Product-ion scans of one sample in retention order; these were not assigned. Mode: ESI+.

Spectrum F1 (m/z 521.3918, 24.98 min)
[283.3286,100.00] [503.4129,86.18] [504.4913,42.48] [461.4146,40.97] [463.3835,20.00] [505.2898,16.59] [462.3135,15.16] [327.2253,11.38] [405.4154,9.68] [415.3081,9.53] [486.1006,9.16] [459.5567,7.65] [475.5515,7.32] [436.3323,7.25] [485.1010,6.96] [417.3111,6.65] [433.3903,6.05] [477.5191,5.65] [409.2912,5.64] [447.4055,5.62] [473.5363,5.12] [363.2973,4.81]

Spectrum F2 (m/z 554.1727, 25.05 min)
[537.4312,100.00] [536.3782,33.40] [371.0943,11.44] [535.3946,6.26] [494.3716,4.95] [519.2979,4.88] [469.1617,4.29] [498.3925,3.74] [496.3397,3.59] [369.3958,2.96] [491.4322,2.87] [449.3412,2.48] [492.4205,2.33] [545.7275,2.19] [343.3884,2.16] [480.4355,2.13] [493.5048,2.03] [465.7211,1.98] [495.4474,1.97] [283.2190,1.92] [510.3171,1.81] [442.4294,1.80]

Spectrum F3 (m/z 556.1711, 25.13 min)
[538.4091,100.00] [539.4653,63.67] [547.7408,15.08] [470.9835,10.70] [497.9838,8.85] [496.3900,8.56] [373.1961,8.26] [498.6603,7.92] [371.2285,5.59] [468.4407,5.51] [513.5334,4.79] [512.6244,4.54] [443.4454,4.01] [499.6093,3.34] [481.3957,3.27] [495.5379,3.27] [521.4855,3.19] [480.5852,3.00] [520.7192,2.91] [424.4371,2.89] [400.0058,2.71] [474.5767,2.67]

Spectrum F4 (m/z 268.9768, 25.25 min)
[251.2223,100.00] [233.2225,23.25] [186.9646,21.66] [252.2102,9.95] [209.1725,9.19] [137.0770,8.31] [237.2652,7.82] [123.1062,6.62] [199.1593,5.56] [227.2321,5.17] [167.1546,4.46] [223.2220,4.42] [185.1632,4.13] [234.1557,3.88] [195.1266,3.46] [184.0820,3.35] [165.1315,3.17] [213.2038,3.14] [211.2219,3.03] [163.1817,2.95] [157.0571,2.73] [143.1189,2.73]

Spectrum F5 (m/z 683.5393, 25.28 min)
[429.2317,100.00] [665.4484,52.81] [625.5487,44.66] [623.5486,37.79] [666.4324,36.66] [607.7872,25.95] [647.5499,24.95] [355.1539,24.59] [639.1048,24.48] [598.4241,23.86] [301.1611,15.48] [667.6560,15.41] [511.3930,15.05] [427.1387,14.34] [624.4406,13.76] [599.1136,13.12] [543.6765,12.46] [639.9343,10.81] [367.7651,10.78] [564.8682,9.17] [626.4388,8.88] [640.8116,8.87]

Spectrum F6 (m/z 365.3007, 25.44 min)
[347.3274,100.00] [97.0219,19.02] [307.2561,15.61] [348.3360,15.47] [305.3120,12.40] [151.1412,9.14] [277.2602,7.61] [231.1480,6.76] [123.1151,5.83] [299.3503,5.37] [253.2401,5.22] [291.2395,4.62] [323.3197,4.26] [349.2276,4.21] [193.2464,4.16] [281.2936,4.02] [306.2420,3.55] [203.1596,3.38] [263.3246,3.31] [251.2547,3.29] [109.1205,3.20] [227.2268,3.12]

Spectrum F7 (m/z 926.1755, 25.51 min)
[552.1628,100.00] [570.1233,24.82] [340.0285,13.02] [909.1446,6.29] [524.2322,2.64] [907.5003,2.35] [841.2852,2.18] [648.3024,2.14] [908.4754,2.12] [647.3256,1.94] [868.9060,1.75] [534.2363,1.68] [867.8621,1.64] [839.5303,1.39] [670.1948,1.18] [553.0649,1.14] [865.6713,1.01]

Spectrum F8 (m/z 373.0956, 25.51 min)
[357.0666,100.00] [287.0060,59.23] [268.9952,53.81] [283.2628,20.31] [311.3123,20.19] [266.9989,15.27] [285.0091,13.04] [286.0103,11.96] [268.2989,8.49] [283.0482,7.42] [267.9984,7.24] [197.0425,5.85] [195.0350,5.70] [116.9670,4.97] [315.0001,4.86] [121.0280,4.66] [196.0395,4.62] [341.0333,4.58] [326.2852,4.37] [149.0440,4.21] [273.9751,4.00] [229.1589,3.57]

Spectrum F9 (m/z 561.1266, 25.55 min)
[543.5656,100.00] [501.3363,54.56] [542.7672,28.28] [503.4179,21.09] [367.1946,17.50] [473.5555,12.82] [485.4494,11.76] [544.4781,11.44] [517.5455,11.27] [502.4475,9.48] [516.6603,9.27] [487.5052,8.59] [369.3009,8.13] [467.4594,7.74] [427.3849,7.69] [450.9179,7.48] [524.9344,7.14] [525.5418,6.89] [417.4729,6.76] [526.5621,6.57] [412.2564,5.70] [519.3567,5.45]

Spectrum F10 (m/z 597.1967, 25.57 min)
[580.4485,100.00] [579.4982,62.35] [538.8999,10.17] [537.5367,9.72] [578.5477,9.44] [561.4017,6.08] [539.5284,5.54] [341.1229,4.38] [511.7177,3.91] [480.7130,3.61] [249.2607,3.55] [551.5887,3.47] [523.5428,3.46] [510.8945,3.39] [491.4337,3.25] [313.1965,3.11] [513.2514,2.82] [507.6035,2.61] [562.5424,2.61] [576.3366,2.48] [255.1909,2.44] [327.3354,2.40]

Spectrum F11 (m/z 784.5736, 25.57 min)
[227.1999,100.00] [171.1374,99.41] [184.0728,35.33] [207.9981,15.97] [577.5121,4.56] [206.9759,3.33] [128.9529,3.12] [507.1187,3.10] [146.9816,3.09] [203.8741,2.31] [170.8799,2.19] [611.2739,2.10] [440.6694,2.09] [172.8798,2.05] [125.0872,1.99] [99.1017,1.97] [274.1264,1.95] [299.8724,1.86] [264.2308,1.83]

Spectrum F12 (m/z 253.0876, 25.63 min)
[235.1118,100.00] [194.9813,66.21] [210.9613,49.29] [192.9651,42.82] [59.0874,34.08] [236.2267,23.03] [217.0906,19.27] [196.1957,13.53] [177.0199,9.57] [138.0517,9.17] [207.1880,8.28] [123.1499,7.45] [210.0983,7.42] [179.1039,6.00] [178.0946,5.18] [181.0451,5.02] [153.0486,4.57] [136.9556,3.84] [197.1022,3.77] [174.8987,3.71] [97.0901,3.67] [109.0134,3.63]

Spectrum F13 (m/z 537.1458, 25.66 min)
[478.8637,100.00] [419.8506,96.44] [282.0495,32.40] [304.9044,31.42] [281.0508,28.19] [322.9134,25.42] [416.0369,20.77] [283.1144,19.14] [164.9198,17.12] [149.0443,15.62] [360.8394,14.90] [300.0618,13.89] [453.8611,12.34] [299.0602,11.31] [435.8406,8.71] [411.0031,7.98] [161.1329,7.37] [232.1875,7.15] [151.8337,6.84] [376.1765,6.62] [236.7692,6.54]

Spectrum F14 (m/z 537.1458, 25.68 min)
[519.4088,100.00] [520.2512,90.29] [479.0322,50.87] [504.1821,49.00] [419.7760,36.31] [477.9807,27.63] [477.1422,20.13] [518.5110,19.64] [455.0123,18.14] [476.0572,15.84] [423.3051,12.95] [452.3962,11.20] [259.0465,11.12] [281.0426,10.20] [463.4093,9.54] [396.6754,8.78] [495.2482,8.57] [501.3790,7.67] [282.1011,7.51] [405.4100,7.51] [298.8898,7.37] [449.3951,7.34]

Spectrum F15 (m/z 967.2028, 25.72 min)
[882.6835,100.00] [949.8203,84.53] [948.9682,78.22] [909.8412,48.56] [881.7795,46.48] [791.8068,44.82] [931.6742,36.34] [906.9481,36.11] [907.6993,34.59] [764.4240,30.46] [904.4738,29.21] [763.5017,28.69] [861.3898,26.66] [876.6938,26.30] [908.8838,24.20] [668.9348,22.69] [849.4383,21.56] [683.6315,20.87] [885.0056,18.82] [945.9332,18.11] [891.8627,18.02] [729.9220,17.36]

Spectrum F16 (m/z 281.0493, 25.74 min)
[263.2536,100.00] [264.2611,33.15] [245.3028,21.29] [221.1288,11.69] [235.2203,9.78] [223.1521,6.65] [137.1181,6.15] [225.1393,4.90] [109.1068,4.17] [155.0671,4.10] [149.0101,3.81] [207.1070,3.23] [180.1685,2.98] [169.1055,2.94] [222.2123,2.93] [165.2117,2.84] [95.1133,2.64] [258.3148,2.62] [170.1985,2.49] [210.1514,2.33] [104.9051,2.33] [179.1243,2.33]

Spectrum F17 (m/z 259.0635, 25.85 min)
[259.0642,100.00] [217.0172,8.04] [114.9129,5.21] [156.9596,5.16] [175.1109,3.42] [104.1102,2.59] [249.7502,2.26] [106.9152,2.23] [199.1658,1.98] [172.0869,1.95] [114.9605,1.80]

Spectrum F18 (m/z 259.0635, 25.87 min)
[241.2272,100.00] [216.9996,99.51] [201.1002,48.97] [156.9691,39.77] [185.2164,33.62] [242.1884,32.84] [135.1206,31.30] [199.1747,31.25] [175.0763,27.59] [213.2201,26.29] [203.1153,25.81] [123.1327,21.64] [137.1369,20.85] [229.1743,18.81] [155.8566,15.05] [189.0544,14.54] [109.1077,14.37] [174.1677,12.46] [171.1055,12.07] [180.9886,10.86] [143.1020,9.58] [129.0012,9.56]

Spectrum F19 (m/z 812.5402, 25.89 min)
[627.5684,100.00] [207.9068,23.02] [725.5869,21.35] [605.6621,20.48] [714.6219,6.27] [794.6025,5.62] [727.6186,5.14] [726.6996,4.53] [795.5513,4.17] [628.5857,3.83] [606.7870,3.00] [715.6935,2.53] [754.6087,2.33] [613.7480,1.98] [753.6501,1.87] [671.7218,1.84] [775.6237,1.67] [690.4265,1.50] [752.5835,1.32] [645.7645,1.31] [341.2989,1.11] [736.6821,1.09]

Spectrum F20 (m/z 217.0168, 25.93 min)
[157.0342,100.00] [199.1063,68.26] [173.0535,46.48] [155.0417,29.59] [175.2036,15.06] [158.0115,14.12] [115.0701,13.40] [176.0147,8.84] [129.1071,8.42] [159.0979,8.26] [180.0547,6.62] [110.9551,6.38] [161.1489,4.96] [201.0889,4.00] [163.1183,3.92] [83.1021,3.10] [155.8218,3.02] [208.0259,2.44] [147.0276,2.08] [193.8924,1.99] [200.1433,1.46] [149.0998,1.35]

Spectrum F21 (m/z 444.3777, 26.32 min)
[311.3746,100.00] [426.4640,43.33] [427.4057,34.08] [176.9936,11.04] [428.2544,9.33] [384.3883,9.00] [403.1711,8.30] [386.3161,6.73] [359.2104,5.64] [425.7299,5.53] [385.3127,4.98] [408.3846,4.93] [409.3199,4.35] [388.3304,3.98] [401.1998,3.88] [371.3919,3.70] [365.3890,3.63] [205.2502,3.61] [399.3227,3.44] [226.1664,2.80] [417.9257,2.77] [134.0288,2.70]

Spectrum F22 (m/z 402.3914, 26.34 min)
[402.3961,100.00] [283.3250,20.80] [340.3547,15.58] [384.2550,10.27] [385.2525,8.31] [313.3852,7.98] [312.2524,5.42] [346.3006,3.77] [367.3014,3.21] [360.1918,2.46] [342.3793,2.29] [359.0024,1.98] [344.3883,1.73] [282.3465,1.72] [392.9706,1.54] [318.0859,1.49] [216.9838,1.43] [314.2431,1.30] [345.2350,1.27] [393.8866,1.24] [276.1225,1.20] [356.3957,1.03]

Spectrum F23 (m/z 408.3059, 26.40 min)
[250.1523,100.00] [221.1276,90.53] [266.1589,75.83] [362.3236,63.04] [249.1427,31.49] [406.3230,22.57] [222.1247,21.18] [220.1328,14.70] [248.1378,10.63] [390.3570,10.31] [267.1919,8.34] [294.1448,6.81] [334.3129,6.16] [391.4223,5.13] [363.2933,4.39] [346.3830,3.27] [278.2260,2.92] [348.3711,2.82] [347.4123,2.23] [389.4534,2.15] [327.2818,2.05] [178.0877,1.99]

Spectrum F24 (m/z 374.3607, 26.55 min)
[356.4006,100.00] [326.3910,92.93] [357.4151,47.00] [327.3989,19.46] [122.0448,16.43] [118.1524,4.66] [339.3074,3.92] [358.3447,3.87]

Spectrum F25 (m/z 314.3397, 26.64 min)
[296.2573,100.00] [283.2743,42.13] [297.2386,26.35] [286.3030,21.93] [272.2631,11.43] [282.2193,10.97] [269.2164,9.34] [254.2883,8.82] [255.1978,6.03] [226.1901,5.89] [117.0905,5.80] [259.1351,5.23] [257.2558,3.27] [270.1640,3.03] [256.0896,2.94] [287.2068,2.73] [291.9607,2.70] [245.2766,2.67]

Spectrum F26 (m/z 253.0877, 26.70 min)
[235.1683,100.00] [210.9759,65.48] [195.0081,46.88] [193.1331,44.36] [59.0710,31.69] [196.1234,19.92] [138.0525,13.72] [236.2206,12.81] [151.0874,10.00] [207.1789,8.94] [177.0947,8.47] [217.2017,8.11] [178.2278,6.71] [197.1442,5.91] [111.0938,5.73] [181.1246,5.73] [191.2424,5.47] [169.0639,5.26] [199.1082,5.22] [123.1469,5.07] [115.0862,4.62] [137.1508,4.51]

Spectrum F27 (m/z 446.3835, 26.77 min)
[176.9918,100.00] [128.9531,26.79] [336.2848,14.75] [307.2108,14.23] [256.9148,14.05] [113.0157,13.60] [325.8391,13.60] [103.0158,12.26]

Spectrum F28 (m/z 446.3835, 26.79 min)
[428.4405,100.00] [430.1941,92.77] [176.9517,36.36] [431.2676,25.10] [389.4129,23.95] [411.4288,18.53] [355.8695,16.20] [386.3304,15.94] [438.3466,12.87] [437.6675,11.84] [360.2343,9.10] [315.2981,8.91] [327.3253,8.89] [416.0999,8.45] [419.2628,8.35] [304.9457,8.03] [372.2515,7.83] [351.2131,7.19] [314.2689,6.26] [308.2924,6.08] [347.1685,5.83] [402.2712,5.65]

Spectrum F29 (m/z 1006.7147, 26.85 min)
[277.1080,100.00] [295.1354,90.62] [291.1337,80.96] [641.5217,70.36] [351.2331,69.19] [659.3749,64.40] [627.5251,53.37] [645.6008,47.95] [535.4862,43.90] [273.1938,42.90] [489.4576,35.08] [989.7987,33.37] [623.5533,31.71] [259.1535,26.71] [369.2570,25.95] [333.3004,24.06] [515.4229,23.97] [805.6772,20.87] [529.3696,20.80] [241.0698,20.74] [517.5052,20.34] [507.4144,20.06]

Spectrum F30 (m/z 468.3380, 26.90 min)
[296.3210,100.00] [294.3146,57.52] [295.3179,45.78] [314.3315,31.27] [312.3250,15.05] [450.3221,14.64] [313.3282,14.59] [394.2970,12.89] [468.3336,11.59] [393.2943,4.43] [155.0095,1.86] [392.2878,1.47] [449.3200,1.28] [360.4036,1.05] [464.2666,1.01]

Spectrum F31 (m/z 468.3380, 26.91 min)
[450.4185,100.00] [449.4780,13.27] [314.3868,11.53] [425.3956,10.06] [451.4631,3.94] [448.4472,3.25] [407.4438,1.07]

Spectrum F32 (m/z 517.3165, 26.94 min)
[499.4611,100.00] [321.1860,47.11] [323.1428,46.21] [457.2179,39.72] [500.2276,34.76] [459.1718,18.71] [432.9926,18.13] [432.0228,16.55] [377.2217,15.25] [443.3622,12.30] [290.8697,10.18] [473.0737,9.91] [508.9457,9.58] [439.1987,9.40] [335.2863,9.31] [461.1522,8.97] [485.2704,8.41] [312.8105,8.27] [441.2585,7.46] [385.2926,7.32] [391.2313,7.27] [429.6938,7.19]

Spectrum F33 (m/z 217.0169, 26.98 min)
[157.0535,100.00] [199.1017,62.84] [173.0454,62.55] [155.0182,49.10] [161.1928,22.31] [175.0503,20.40] [175.8593,17.65] [158.0106,11.25] [95.0971,6.96] [135.0462,6.86] [189.0248,5.59] [123.1318,5.34] [141.0405,4.66] [111.0618,4.22] [129.0164,4.19] [115.1015,4.12] [159.1558,2.98] [199.9542,2.78] [163.1594,2.69] [173.9907,2.14] [128.0928,1.59] [82.9232,1.58]

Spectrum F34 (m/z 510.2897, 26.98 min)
[449.2385,100.00] [510.2912,68.80] [104.1065,46.14] [167.9792,40.04] [184.0727,10.15] [467.2479,3.77] [124.9998,1.22] [185.9903,1.07] [426.3105,1.03]

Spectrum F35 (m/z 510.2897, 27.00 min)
[449.2826,100.00] [167.9127,11.35] [492.5012,7.31] [450.3152,6.26] [493.4033,4.19] [426.3249,2.78] [453.0991,1.75] [467.2510,1.74] [425.1370,1.63] [452.0869,1.54] [104.0551,1.42] [447.0999,1.01] [474.7569,1.00]

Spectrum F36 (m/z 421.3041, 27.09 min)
[403.4742,100.00] [361.1419,18.40] [404.4306,10.25] [363.3521,9.83] [385.4259,9.47] [193.1320,9.06] [347.4094,7.51] [376.4167,7.45] [151.0926,5.02] [321.3124,4.98] [362.1959,4.82] [293.2618,4.57] [339.1678,3.42] [365.4431,3.40] [122.9114,3.31] [155.0480,3.28] [345.3940,3.16] [380.3839,3.15] [153.0764,2.88] [375.3870,2.87] [233.2720,2.75] [179.2166,2.64]

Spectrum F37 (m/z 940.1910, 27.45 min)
[566.1560,100.00] [584.1942,27.34] [339.9773,13.57] [853.6002,5.87] [922.7972,5.29] [854.7693,2.25] [923.6142,2.24] [537.9858,2.22] [855.7681,2.16] [906.4823,2.15] [831.8956,1.89] [809.2258,1.82] [199.1080,1.49] [852.6634,1.28] [738.9794,1.25] [880.4831,1.07] [879.6352,1.06] [775.3500,1.01]

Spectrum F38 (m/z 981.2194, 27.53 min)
[963.3661,100.00] [896.4716,60.89] [894.6514,36.57] [857.6132,21.83] [717.4608,20.07] [921.3868,16.16] [839.4583,15.91] [811.2445,15.83] [923.6356,15.12] [951.3087,14.88] [920.2792,14.87] [771.8093,14.47] [577.6190,13.51] [891.7930,13.18] [945.3490,12.21] [937.9536,11.90] [823.9667,11.87] [964.8654,11.29] [942.6307,11.26] [814.6179,11.13] [937.2120,10.89] [919.2028,10.39]

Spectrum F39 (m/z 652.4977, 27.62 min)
[227.1725,100.00] [171.0624,47.34] [635.4992,18.44] [594.4963,10.01] [652.4987,8.71] [634.6430,8.39] [597.3318,6.95] [567.3903,2.14] [227.9792,1.78] [617.5049,1.78] [568.1093,1.49] [592.5777,1.45] [271.2920,1.39] [616.7515,1.38] [622.1334,1.32] [447.1743,1.18] [199.1229,1.08] [525.4457,1.08]

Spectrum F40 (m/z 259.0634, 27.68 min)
[241.0071,100.00] [217.1073,33.98] [177.1376,30.00] [203.1208,19.34] [199.0641,19.17] [242.1073,17.07] [163.1525,16.28] [217.9500,14.27] [201.1111,12.27] [132.8954,10.63] [149.0970,10.49] [185.1445,10.24] [249.2985,9.95] [173.1994,9.89] [161.0412,9.39] [215.0387,8.47] [147.0441,8.26] [223.2549,8.26] [95.0791,8.18] [58.0899,7.50] [205.0503,7.28] [216.0532,5.51]

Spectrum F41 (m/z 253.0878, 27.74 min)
[235.1546,100.00] [210.9600,55.62] [193.0753,38.82] [195.0372,37.62] [59.0233,22.08] [217.1729,21.24] [207.1549,14.16] [236.2277,12.44] [151.0669,10.89] [196.1842,10.82] [225.1978,7.95] [138.1053,7.50] [178.1617,6.56] [194.0504,6.49] [137.0923,5.84] [179.2088,5.78] [111.1062,5.17] [123.1219,4.96] [224.0594,4.74] [196.9922,4.50] [155.0580,4.48] [113.0671,3.88]

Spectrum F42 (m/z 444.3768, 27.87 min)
[300.3254,100.00] [426.4301,60.14] [325.3086,48.40] [311.2944,43.20] [109.1007,39.26] [188.1272,32.25] [128.9523,28.36] [296.3321,17.56] [388.1990,12.68] [292.1111,12.45] [365.9148,12.30] [301.9877,11.50] [163.1517,11.26] [300.2771,10.92]

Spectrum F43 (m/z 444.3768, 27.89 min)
[426.3983,100.00] [300.3244,55.15] [427.2751,27.70] [325.3174,26.83] [311.3835,18.21] [386.2839,16.98] [384.2137,15.69] [188.1388,15.39] [384.9957,11.54] [381.0415,10.56] [400.9108,8.42] [296.3712,7.69] [370.2072,7.45] [399.2324,7.28] [388.3688,7.24] [371.3755,7.14] [429.2749,6.95] [341.0863,6.75] [400.1381,6.59] [409.3118,6.30] [359.1781,5.74] [156.1055,5.57]

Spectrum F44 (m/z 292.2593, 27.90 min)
[292.2599,100.00] [128.9531,8.91] [206.9764,3.99] [274.1784,3.60] [234.9159,1.79] [274.2163,1.61] [201.1794,1.29] [135.0021,1.16]

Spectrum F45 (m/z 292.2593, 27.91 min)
[274.2679,100.00] [207.0323,53.42] [275.1940,42.65] [232.0568,41.94] [218.1133,19.02] [204.1483,18.69] [257.2004,18.32] [234.0864,15.30] [250.1776,14.88] [249.0660,14.73] [251.1367,13.56] [123.1609,13.54] [229.2851,11.90] [177.1189,9.97] [256.2620,8.45] [235.1384,8.36] [203.1757,8.06] [131.0333,7.21] [151.1387,6.74] [124.8916,6.51] [155.1415,5.96] [146.1737,5.75]

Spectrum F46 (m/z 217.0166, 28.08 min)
[157.0078,100.00] [199.0900,63.62] [173.0249,44.14] [155.0669,30.86] [157.9243,17.31] [175.9725,13.62] [189.1235,9.59] [161.1090,9.16] [115.0902,7.41] [175.1357,4.99] [133.0917,4.30] [199.8754,3.52] [110.0394,3.15] [159.0605,3.15] [129.0242,2.79] [125.0126,2.21] [151.1693,1.64] [129.9556,1.54] [171.1892,1.21]

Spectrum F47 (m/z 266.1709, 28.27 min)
[248.2205,100.00] [247.2021,63.13] [220.2105,17.57] [249.2549,16.24] [135.0413,11.94] [266.1736,10.48] [165.1606,9.92] [207.0849,9.91] [206.1171,9.13] [163.1409,7.99] [111.0904,7.53] [149.0583,7.20] [139.1385,7.10] [210.2442,6.38] [123.1409,6.14] [136.1225,6.14] [208.1471,5.94] [121.1056,5.33] [152.0894,5.31] [96.1126,5.08] [224.2189,4.64] [95.0267,4.48]

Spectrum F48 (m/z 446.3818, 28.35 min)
[429.3217,100.00] [430.1134,78.71] [428.3663,66.10] [411.2669,18.46] [438.0309,16.22] [389.3464,15.31] [372.2585,15.12] [226.2285,14.76] [387.4110,14.06] [388.4719,13.50] [386.3733,12.96] [431.0992,12.47] [308.3142,12.25] [307.2047,11.71] [371.0521,10.24] [403.0063,9.86] [402.2178,9.79] [391.3479,9.71] [361.0778,9.06] [315.2383,8.10] [288.3203,8.00] [369.6865,7.91]

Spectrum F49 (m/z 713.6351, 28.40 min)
[655.5255,100.00] [695.4205,91.51] [628.1226,52.54] [696.5157,52.48] [631.1883,51.74] [653.5297,47.92] [328.3439,45.01] [629.3043,32.53] [615.6625,28.82] [694.3423,27.83] [654.4243,25.87] [677.4938,24.85] [637.4449,23.04] [670.0719,22.96] [525.5846,22.28] [669.2740,18.51] [651.6387,18.38] [535.4730,17.41] [702.5869,16.83] [597.2885,15.96] [658.3422,15.88] [443.3399,15.80]

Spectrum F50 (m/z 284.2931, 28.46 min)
[266.1639,100.00] [267.2224,72.56] [248.2368,29.10] [249.2894,25.49] [242.1726,9.69] [214.1939,8.15] [200.2205,6.68] [182.1754,5.96] [199.1007,5.24] [128.9241,5.21] [81.0505,5.04] [203.0346,4.97] [210.1714,4.97] [227.1630,4.80] [186.1799,4.53] [158.1416,4.41] [137.0582,4.19] [228.2476,4.01] [207.1127,3.84] [153.0161,3.71] [110.0289,3.66] [255.2207,3.59]

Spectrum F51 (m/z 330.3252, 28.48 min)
[330.3270,100.00] [313.2998,44.53] [312.3182,9.20] [199.0412,4.58] [184.8875,3.92] [90.0707,3.56] [121.0394,3.27] [237.0551,3.04] [310.3117,2.98] [205.8257,2.93]

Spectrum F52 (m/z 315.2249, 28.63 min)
[315.2259,100.00] [117.0695,8.05] [273.9740,4.56] [274.9667,3.46] [296.3309,3.33] [297.3332,2.99] [187.1115,2.38] [257.8878,2.33] [256.9481,2.16] [212.9067,2.08] [128.9528,1.94] [154.9495,1.53] [284.9611,1.35] [171.8070,1.22] [183.8895,1.21] [215.2681,1.19] [243.1196,1.19] [222.9690,1.18] [115.0687,1.09]

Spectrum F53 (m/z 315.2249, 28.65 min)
[297.3429,100.00] [298.2391,52.20] [117.0587,39.75] [187.1468,24.61] [255.2524,22.75] [259.2484,19.96] [269.2216,16.65] [231.2130,12.05] [241.2766,11.99] [227.1736,10.15] [230.0164,9.87] [273.2138,9.67] [233.0327,8.85] [135.1467,8.81] [173.1441,8.33] [287.2079,8.11] [128.9562,7.95] [147.1225,7.81] [205.2046,7.45] [243.2173,7.30] [203.1009,6.80] [185.1717,6.79]

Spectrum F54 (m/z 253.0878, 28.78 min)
[235.2022,100.00] [211.0378,70.46] [195.0168,55.62] [193.0517,48.49] [58.9957,26.56] [196.1613,18.14] [217.1911,17.14] [197.2372,10.31] [169.1409,8.16] [151.1749,6.98] [109.1010,6.73] [155.1406,5.13] [139.1409,4.95] [179.2022,4.79] [218.2068,4.74] [212.0923,4.69] [209.2250,4.47] [178.1697,4.26] [153.1367,4.00] [181.1605,3.75] [111.1258,3.48] [177.0561,3.26]

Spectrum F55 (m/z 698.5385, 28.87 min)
[681.5191,100.00] [311.2399,47.66] [642.3629,47.09] [680.5353,20.29] [508.3273,13.45] [452.2690,9.94] [600.5441,7.28] [283.2288,6.43] [640.5673,4.90] [613.2970,4.72] [601.6252,4.21] [663.5512,4.02] [636.5137,3.79] [654.7311,3.32] [597.3250,3.10] [323.2383,3.08] [662.5812,2.76] [682.3318,2.60] [639.1202,2.53] [341.3578,2.49] [683.1886,2.34] [586.1931,2.34]

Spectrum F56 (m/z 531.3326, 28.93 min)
[475.3532,100.00] [513.4382,83.92] [471.2950,30.60] [512.6901,27.54] [495.2203,27.20] [472.4867,23.01] [447.4058,22.25] [514.2835,20.92] [487.6949,19.79] [443.5095,16.26] [522.3692,15.96] [361.3167,14.23] [341.2201,13.66] [445.3603,13.20] [455.4663,13.16] [391.2440,12.74] [473.4410,12.59] [523.1777,11.75] [489.2100,11.49] [401.2530,10.36] [217.0586,10.00] [446.1121,10.00]

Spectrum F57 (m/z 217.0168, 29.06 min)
[157.0507,100.00] [173.1076,51.42] [199.1078,31.37] [154.9857,27.54] [176.0911,16.31] [189.2083,7.43] [200.0047,6.64] [158.0572,6.34] [129.0885,6.20] [161.1925,5.33] [114.1221,4.18] [110.9003,3.86] [180.0811,2.61] [123.0553,2.52] [178.9720,2.29] [121.1184,2.29] [193.9926,2.25] [188.1624,2.23] [115.0492,2.10] [159.0883,1.97] [135.0596,1.75] [146.9898,1.59]

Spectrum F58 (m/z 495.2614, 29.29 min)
[477.5662,100.00] [439.3215,55.63] [435.3456,22.20] [459.5176,19.45] [478.4739,18.38] [410.0592,11.92] [407.2683,11.38] [451.4508,10.17] [259.1800,9.38] [476.6790,9.28] [293.2603,8.55] [437.4100,8.20] [238.9522,8.09] [440.2900,7.97] [449.3889,7.56] [383.4268,7.50] [434.6701,6.78] [363.3421,6.52] [283.1537,6.33] [289.1069,6.03] [460.4386,5.85] [410.8804,5.80]

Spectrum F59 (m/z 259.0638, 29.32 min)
[217.0537,100.00] [135.1637,71.39] [199.1679,50.88] [157.0509,37.43] [242.2412,35.94] [175.1982,28.83] [230.2113,27.59] [218.7636,23.01] [189.0477,22.18] [147.0859,21.58] [203.1681,20.18] [231.1240,17.86] [72.0883,16.65] [216.0911,14.34] [165.1750,14.32] [215.1128,12.93] [183.0862,11.49] [227.1422,11.16] [213.0833,10.46] [217.9568,9.95] [223.1331,9.25] [107.0900,8.81]

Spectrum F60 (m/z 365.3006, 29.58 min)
[347.2866,100.00] [297.1766,26.68] [307.3277,15.80] [348.1961,13.07] [277.1504,12.01] [329.2592,9.92] [305.2715,9.61] [123.1077,9.04] [313.1749,8.60] [137.0909,7.85] [109.0912,6.40] [253.1843,5.77] [315.3103,5.19] [280.0240,5.03] [333.2635,4.98] [97.1138,4.70] [111.0430,4.63] [238.1350,4.44] [211.1408,4.34] [291.2859,3.90] [323.3274,3.66] [252.1376,3.44]

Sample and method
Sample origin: Homo sapiens
MS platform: LTQ Orbitrap Velos
Preparation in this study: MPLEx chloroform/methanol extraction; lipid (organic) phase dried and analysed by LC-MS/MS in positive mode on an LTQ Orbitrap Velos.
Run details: time: 0 hours; treatment: MERS-CoV delta35 mutant infection; material: Calu-3 2B4 cells; method: lipidomics, positive mode
Project: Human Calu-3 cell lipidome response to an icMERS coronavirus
